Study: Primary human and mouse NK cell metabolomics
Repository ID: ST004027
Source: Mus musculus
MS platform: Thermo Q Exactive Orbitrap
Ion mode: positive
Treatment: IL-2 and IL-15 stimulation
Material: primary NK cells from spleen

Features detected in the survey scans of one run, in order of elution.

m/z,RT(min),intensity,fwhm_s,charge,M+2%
184.181,3.95,1.6e4,473,-,-
421.233,3.95,3.8e3,80,-,-
80.050,3.95,3.0e3,44,-,-
275.175,3.95,3.0e3,46,-,-
300.180,3.95,2.9e3,46,-,-
425.178,3.95,2.7e3,41,-,-
258.242,3.95,2.5e3,27,-,-
227.128,3.99,1.5e4,317,-,-
238.180,3.99,4.5e3,53,-,-
271.154,3.99,3.6e3,50,-,-
187.133,3.99,3.5e3,25,-,-
538.162,3.99,3.2e3,37,-,-
286.165,3.99,3.0e3,32,-,-
234.149,3.99,2.4e3,16,-,-
318.170,4.02,4.0e3,11,-,-
370.233,4.02,3.1e3,16,-,-
140.071,4.02,2.9e3,23,-,-
240.159,4.06,3.5e3,43,-,-
339.621,4.06,3.3e3,21,-,-
255.195,4.10,4.8e3,23,-,-
353.207,4.10,4.7e3,146,-,-
210.149,4.10,3.5e3,44,-,-
179.118,4.10,3.3e3,58,-,-
236.165,4.10,2.9e3,16,-,-
227.175,4.14,5.1e3,46,-,-
136.062,4.14,4.8e3,23,-,-
280.121,4.14,4.7e3,97,-,-
290.268,4.14,3.3e3,21,-,-
100.087,4.14,3.2e3,83,-,-
131.118,4.14,3.0e3,23,-,-
341.195,4.14,2.8e3,19,-,-
237.196,4.18,1.5e4,30,-,-
212.081,4.18,1.0e4,30,-,-
253.227,4.18,5.5e3,14,-,-
225.148,4.18,4.8e3,145,-,-
232.191,4.18,4.2e3,156,-,-
258.170,4.22,1.1e4,14,-,-
192.102,4.22,8.0e3,301,-,-
167.082,4.22,4.1e3,113,-,-
240.123,4.22,3.7e3,34,-,-
166.123,4.22,2.6e3,23,-,-
299.233,4.25,1.0e4,11,-,-
115.087,4.25,8.0e3,16,-,-
256.154,4.25,5.0e3,328,-,-
149.096,4.25,3.9e3,87,-,-
331.201,4.25,3.4e3,39,-,-
138.055,4.25,3.4e3,34,-,-
161.096,4.25,2.9e3,30,-,-
432.280,4.25,2.5e3,18,-,-
200.237,4.29,7.2e3,23,-,-
300.201,4.29,5.8e3,99,-,-
185.154,4.29,5.5e3,177,-,-
167.070,4.29,4.9e3,346,-,-
157.086,4.29,4.3e3,85,-,-
388.253,4.29,4.2e3,25,-,-
218.138,4.33,9.2e3,57,-,-
344.227,4.33,5.2e3,37,-,-
215.139,4.33,4.7e3,23,-,-
325.154,4.33,3.9e3,18,-,-
127.076,4.33,3.9e3,21,-,-
253.143,4.33,3.8e3,16,-,-
212.033,4.33,3.3e3,12,-,-
225.196,4.37,1.2e4,21,-,-
212.078,4.37,6.7e3,46,-,-
255.134,4.37,4.2e3,43,-,-
109.101,4.37,3.3e3,21,-,-
145.097,4.37,2.8e3,34,-,-
258.156,4.37,2.4e3,37,-,-
275.149,4.37,2.3e3,14,-,-
239.212,4.45,1.4e4,21,-,-
245.138,4.45,5.2e3,303,-,-
252.144,4.45,3.1e3,34,-,-
149.060,4.45,2.6e3,26,-,-
180.138,4.48,1.0e4,1178,-,-
300.277,4.48,7.8e3,46,-,-
197.154,4.48,5.3e3,210,-,-
405.168,4.48,4.8e3,71,-,-
73.065,4.48,4.0e3,11,-,-
385.196,4.48,3.8e3,16,-,-
79.030,4.48,3.8e3,122,-,-
184.097,4.48,3.1e3,48,-,-
271.190,4.52,5.2e3,112,-,-
123.092,4.52,3.9e3,108,-,-
377.173,4.52,3.8e3,14,-,-
272.258,4.52,3.3e3,16,-,-
95.024,4.56,9.7e3,295,-,-
255.170,4.56,4.9e3,69,-,-
251.128,4.56,2.7e3,30,-,-
430.200,4.56,2.7e3,32,-,-
120.081,4.60,1.1e4,26,-,-
169.134,4.60,1.0e4,441,-,-
420.318,4.60,5.7e3,64,-,-
153.102,4.60,4.5e3,120,-,-
318.169,4.60,4.4e3,51,-,-
236.073,4.64,9.0e3,187,-,-
152.047,4.64,5.3e3,126,-,-
211.108,4.64,4.2e3,106,-,-
181.997,4.64,4.2e3,117,-,-
243.134,4.64,4.1e3,96,-,-
538.163,4.64,3.7e3,19,-,-
156.150,4.64,3.2e3,32,-,-
123.081,4.68,1.9e4,87,-,-
150.091,4.68,1.5e4,133,-,-
336.147,4.68,6.2e3,212,-,-
225.123,4.68,5.5e3,324,-,-
258.156,4.68,4.4e3,21,-,-
198.087,4.68,3.7e3,30,-,-
299.185,4.68,3.7e3,19,-,-
267.159,4.68,3.7e3,74,-,-
186.196,4.68,3.7e3,19,-,-
113.060,4.68,3.5e3,72,-,-
269.247,4.72,4.4e3,53,-,-
305.186,4.72,3.9e3,35,-,-
159.076,4.72,3.8e3,16,-,-
196.181,4.72,3.4e3,34,-,-
211.169,4.72,2.8e3,11,-,-
156.077,4.75,1.8e4,159,-,-
146.118,4.75,1.1e4,21,-,-
262.164,4.75,1.0e4,73,-,-
185.081,4.75,6.0e3,214,-,-
189.149,4.75,4.9e3,163,-,-
254.138,4.75,4.5e3,230,-,-
250.988,4.75,4.4e3,23,-,-
142.098,4.75,4.3e3,93,-,-
214.086,4.75,4.1e3,14,-,-
128.107,4.75,4.0e3,39,-,-
91.095,4.75,3.9e3,55,-,-
195.088,4.75,3.7e3,144,-,-
109.076,4.75,3.0e3,39,-,-
139.095,4.79,7.6e3,144,-,-
127.087,4.79,6.4e3,105,-,-
223.133,4.79,4.6e3,21,-,-
333.168,4.79,4.1e3,106,-,-
211.181,4.79,3.2e3,21,-,-
210.149,4.79,3.2e3,46,-,-
284.149,4.79,3.1e3,16,-,-
212.078,4.83,7.5e3,46,-,-
86.061,4.83,4.9e3,30,-,-
158.165,4.83,4.3e3,21,-,-
253.191,4.83,4.0e3,25,-,-
421.233,4.83,3.7e3,35,-,-
271.201,4.87,1.3e4,23,-,-
255.243,4.87,7.3e3,18,-,-
113.091,4.87,6.4e3,159,-,-
238.180,4.87,5.1e3,159,-,-
115.095,4.87,4.2e3,32,-,-
226.180,4.87,4.1e3,18,-,-
129.091,4.87,4.1e3,150,-,-
185.092,4.87,3.8e3,87,-,-
145.097,4.87,2.9e3,62,-,-
132.066,4.91,7.5e3,46,-,-
318.191,4.91,5.5e3,278,-,-
255.133,4.91,5.3e3,30,-,-
173.128,4.91,4.7e3,34,-,-
121.101,4.91,4.2e3,46,-,-
425.178,4.91,4.1e3,48,-,-
153.066,4.91,4.0e3,16,-,-
123.055,4.91,3.9e3,173,-,-
127.075,4.91,3.9e3,55,-,-
208.133,4.91,3.8e3,113,-,-
320.170,4.91,3.5e3,18,-,-
89.060,4.91,3.5e3,48,-,-
284.196,4.91,3.2e3,16,-,-
225.112,4.91,3.0e3,35,-,-
85.085,4.91,2.8e3,18,-,-
212.081,4.95,1.3e4,85,-,-
144.102,4.95,8.1e3,41,-,-
271.154,4.95,3.2e3,26,-,-
131.107,4.95,3.1e3,23,-,-
131.118,4.95,3.1e3,51,-,-
227.091,4.95,2.8e3,23,-,-
140.107,4.98,5.7e3,322,-,-
183.138,4.98,5.2e3,226,-,-
209.129,4.98,4.9e3,214,-,-
255.195,4.98,4.6e3,78,-,-
388.341,4.98,4.5e3,25,-,-
171.109,4.98,4.2e3,32,-,-
136.105,4.98,3.3e3,32,-,-
114.055,4.98,2.5e3,14,-,-
215.102,5.02,6.1e3,168,-,-
102.055,5.02,5.4e3,49,-,-
209.117,5.02,4.3e3,324,-,-
231.123,5.02,2.5e3,16,-,-
162.113,5.06,5.1e3,115,-,-
172.170,5.06,4.6e3,160,-,-
253.143,5.06,4.5e3,55,-,-
363.191,5.06,4.0e3,44,-,-
205.017,5.06,3.6e3,39,-,-
128.107,5.06,3.4e3,25,-,-
163.087,5.06,3.4e3,18,-,-
343.189,5.10,1.7e4,37,-,-
239.175,5.10,5.0e3,27,-,-
452.321,5.10,4.2e3,49,-,-
176.092,5.10,3.7e3,32,-,-
141.066,5.10,3.5e3,36,-,-
135.117,5.10,3.4e3,46,-,-
300.180,5.10,2.7e3,34,-,-
353.116,5.14,1.3e4,25,-,-
211.144,5.14,4.4e3,83,-,-
214.107,5.14,3.9e3,151,-,-
